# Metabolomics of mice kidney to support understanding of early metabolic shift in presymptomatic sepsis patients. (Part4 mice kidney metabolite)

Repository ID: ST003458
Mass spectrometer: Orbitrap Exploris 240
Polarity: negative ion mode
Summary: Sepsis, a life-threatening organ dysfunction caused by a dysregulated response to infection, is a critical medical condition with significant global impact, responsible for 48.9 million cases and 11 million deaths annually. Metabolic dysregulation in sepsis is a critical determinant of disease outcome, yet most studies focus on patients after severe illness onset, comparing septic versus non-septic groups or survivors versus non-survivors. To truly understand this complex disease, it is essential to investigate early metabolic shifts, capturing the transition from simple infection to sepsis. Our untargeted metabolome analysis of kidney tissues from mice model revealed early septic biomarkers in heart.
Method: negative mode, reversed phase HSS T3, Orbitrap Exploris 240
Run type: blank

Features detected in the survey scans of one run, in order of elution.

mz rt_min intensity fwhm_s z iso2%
309.857 10.57 4.5e4 86 - -
302.874 10.57 4.0e4 15 - -
327.906 10.57 3.4e4 5 - -
404.954 10.57 3.1e4 5 - -
344.864 10.58 3.3e4 8 - -
553.876 10.58 2.9e4 5 - -
89.941 10.59 4.2e4 22 - -
463.890 10.59 3.6e4 17 - -
184.890 10.59 2.7e4 9 - -
365.884 10.60 4.8e4 44 - -
266.896 10.60 3.6e4 20 - -
84.991 10.60 3.5e4 5 - -
293.179 10.60 3.2e4 13 - -
141.936 10.60 3.0e4 13 - -
507.876 10.62 3.9e4 8 - -
754.739 10.62 3.2e4 5 - -
199.894 10.62 2.8e4 7 - -
738.767 10.63 4.4e4 32 - -
289.895 10.63 3.7e4 38 - -
644.851 10.63 3.5e4 7 - -
101.981 10.63 3.2e4 12 - -
525.771 10.64 3.7e4 9 - -
297.925 10.64 3.6e4 18 - -
147.939 10.64 3.1e4 20 - -
342.825 10.64 3.0e4 7 - -
630.765 10.64 3.0e4 5 - -
239.870 10.64 2.6e4 5 - -
223.901 10.65 1.3e5 11 - -
191.932 10.65 4.6e4 7 - -
619.767 10.65 3.3e4 5 - -
390.873 10.66 4.7e4 25 - -
550.799 10.66 4.7e4 7 - -
151.884 10.66 3.8e4 7 - -
227.796 10.66 3.7e4 13 - -
135.895 10.66 3.6e4 11 - -
75.009 10.66 2.6e4 7 - -
104.929 10.67 3.7e4 3 - -
519.777 10.67 3.4e4 7 - -
520.910 10.67 3.4e4 3 - -
130.984 10.67 3.1e4 10 - -
187.098 10.67 2.9e4 5 - -
176.875 10.68 7.0e4 7 - -
202.929 10.68 3.3e4 22 - -
195.811 10.68 3.1e4 7 - -
513.311 10.69 8.6e4 5 - -
260.917 10.69 5.8e4 81 - -
678.796 10.69 3.9e4 9 - -
84.991 10.69 3.3e4 3 - -
203.074 10.69 3.1e4 13 - -
251.915 10.69 2.8e4 15 - -
197.808 10.70 5.2e4 52 - -
418.846 10.70 5.0e4 5 - -
413.195 10.70 4.6e4 47 - -
324.835 10.70 3.7e4 86 - -
403.850 10.70 3.0e4 3 - -
217.859 10.70 2.8e4 5 - -
538.801 10.70 2.7e4 6 - -
149.004 10.71 4.0e4 5 - -
669.750 10.71 3.7e4 5 - -
250.884 10.71 3.5e4 12 - -
483.791 10.71 2.9e4 5 - -
433.871 10.71 2.8e4 9 - -
598.854 10.73 4.5e4 105 - -
178.904 10.73 3.9e4 21 - -
262.858 10.73 3.7e4 15 - -
147.942 10.73 3.3e4 9 - -
206.855 10.74 3.7e4 27 - -
624.708 10.74 3.2e4 23 - -
251.938 10.74 3.0e4 5 - -
308.864 10.75 5.3e4 5 - -
754.739 10.75 3.7e4 16 - -
348.839 10.75 3.5e4 7 - -
218.817 10.75 3.0e4 5 - -
619.766 10.75 2.9e4 3 - -
321.211 10.76 7.0e4 5 - -
182.902 10.76 4.2e4 30 - -
349.903 10.76 4.2e4 64 - -
654.805 10.76 3.6e4 15 - -
102.942 10.76 3.4e4 13 - -
407.879 10.76 3.3e4 11 - -
660.710 10.76 2.7e4 3 - -
290.890 10.76 2.6e4 5 - -
223.901 10.77 1.1e5 28 - -
177.952 10.77 3.2e4 14 - -
624.804 10.77 2.9e4 15 - -
160.893 10.77 2.9e4 7 - -
319.890 10.77 2.9e4 6 - -
522.777 10.78 3.8e4 6 - -
339.807 10.78 3.4e4 11 - -
181.908 10.78 3.3e4 3 - -
468.816 10.79 3.6e4 6 - -
170.833 10.79 2.9e4 5 - -
517.779 10.79 2.9e4 3 - -
101.981 10.79 2.6e4 5 - -
346.863 10.80 4.8e4 304 - -
644.850 10.80 2.6e4 24 - -
178.961 10.81 3.4e4 9 - -
203.844 10.81 2.6e4 9 - -
217.872 10.81 2.6e4 8 - -
274.960 10.82 3.9e4 23 - -
176.949 10.82 3.5e4 18 - -
218.952 10.82 3.2e4 28 - -
367.877 10.82 2.5e4 7 - -
131.944 10.84 4.9e4 80 - -
372.901 10.84 3.9e4 20 - -
464.164 10.84 3.3e4 25 - -
187.889 10.84 3.2e4 9 - -
84.991 10.84 3.0e4 7 - -
155.897 10.84 2.7e4 5 - -
148.939 10.84 2.6e4 6 - -
162.934 10.85 4.0e4 16 - -
464.803 10.85 3.7e4 27 - -
518.831 10.85 3.3e4 5 - -
175.961 10.86 5.9e4 6 - -
215.934 10.86 4.2e4 18 - -
297.864 10.86 3.7e4 4 - -
99.962 10.86 3.2e4 6 - -
342.825 10.86 3.2e4 14 - -
790.695 10.86 3.0e4 12 - -
343.893 10.86 2.9e4 5 - -
336.879 10.86 2.6e4 5 - -
219.951 10.87 1.2e5 18 - -
384.874 10.87 3.7e4 10 - -
261.881 10.87 3.3e4 5 - -
654.720 10.87 3.1e4 3 - -
451.808 10.88 3.5e4 11 - -
104.929 10.89 5.0e4 157 - -
186.934 10.89 3.5e4 22 - -
474.781 10.89 3.5e4 16 - -
232.840 10.89 3.4e4 18 - -
657.717 10.89 3.3e4 8 - -
308.864 10.89 3.1e4 8 - -
251.852 10.89 2.9e4 9 - -
230.905 10.89 2.7e4 5 - -
146.884 10.90 3.9e4 16 - -
136.906 10.90 3.6e4 16 - -
130.984 10.90 3.5e4 12 - -
236.920 10.90 3.3e4 8 - -
517.779 10.90 3.1e4 7 - -
278.890 10.91 3.4e4 26 - -
522.776 10.91 3.1e4 4 - -
280.869 10.91 2.8e4 7 - -
425.170 10.92 4.0e4 3 - -
262.858 10.92 3.1e4 16 - -
290.890 10.92 2.9e4 9 - -
335.881 10.92 2.8e4 8 - -
778.711 10.92 2.6e4 5 - -
206.979 10.92 2.6e4 7 - -
520.910 10.92 2.6e4 9 - -
229.862 10.92 2.6e4 3 - -
601.363 10.93 5.4e4 5 - -
227.901 10.93 5.3e4 283 - -
276.897 10.93 3.0e4 7 - -
231.871 10.93 3.0e4 18 - -
324.846 10.93 2.9e4 6 - -
195.855 10.93 2.8e4 16 - -
236.879 10.93 2.7e4 10 - -
388.890 10.93 2.6e4 16 - -
519.777 10.94 3.6e4 14 - -
455.786 10.94 3.2e4 11 - -
186.114 10.94 2.6e4 8 - -
184.890 10.94 2.5e4 6 - -
482.811 10.96 2.7e4 9 - -
166.994 10.96 2.5e4 5 - -
149.004 10.97 4.1e4 49 - -
210.867 10.97 3.7e4 66 - -
463.891 10.97 3.5e4 6 - -
239.870 10.97 3.1e4 8 - -
130.940 10.97 2.6e4 7 - -
212.921 10.98 5.7e4 55 - -
418.846 10.98 3.9e4 28 - -
216.870 10.98 3.9e4 24 - -
203.074 10.98 3.3e4 13 - -
171.932 10.98 2.8e4 11 - -
403.850 10.98 2.7e4 7 - -
126.905 10.98 2.7e4 5 - -
766.694 10.98 2.6e4 9 - -
462.878 10.99 7.9e4 11 - -
747.691 10.99 4.5e4 125 - -
233.890 10.99 3.3e4 21 - -
369.878 10.99 2.8e4 9 - -
147.942 10.99 2.8e4 9 - -
175.962 11.00 5.4e4 11 - -
328.891 11.00 2.9e4 5 - -
219.951 11.02 1.0e5 18 - -
223.951 11.02 4.9e4 67 - -
266.896 11.02 3.8e4 26 - -
186.934 11.02 3.3e4 10 - -
176.949 11.02 3.2e4 7 - -
189.940 11.02 3.1e4 8 - -
669.749 11.02 3.0e4 14 - -
147.935 11.02 2.9e4 7 - -
181.908 11.02 2.8e4 4 - -
426.103 11.02 2.5e4 4 - -
216.883 11.03 4.5e4 20 - -
325.907 11.03 3.8e4 38 - -
128.871 11.03 3.2e4 15 - -
188.888 11.03 2.5e4 16 - -
304.915 11.04 4.9e4 6 - -
464.880 11.04 2.5e4 3 - -
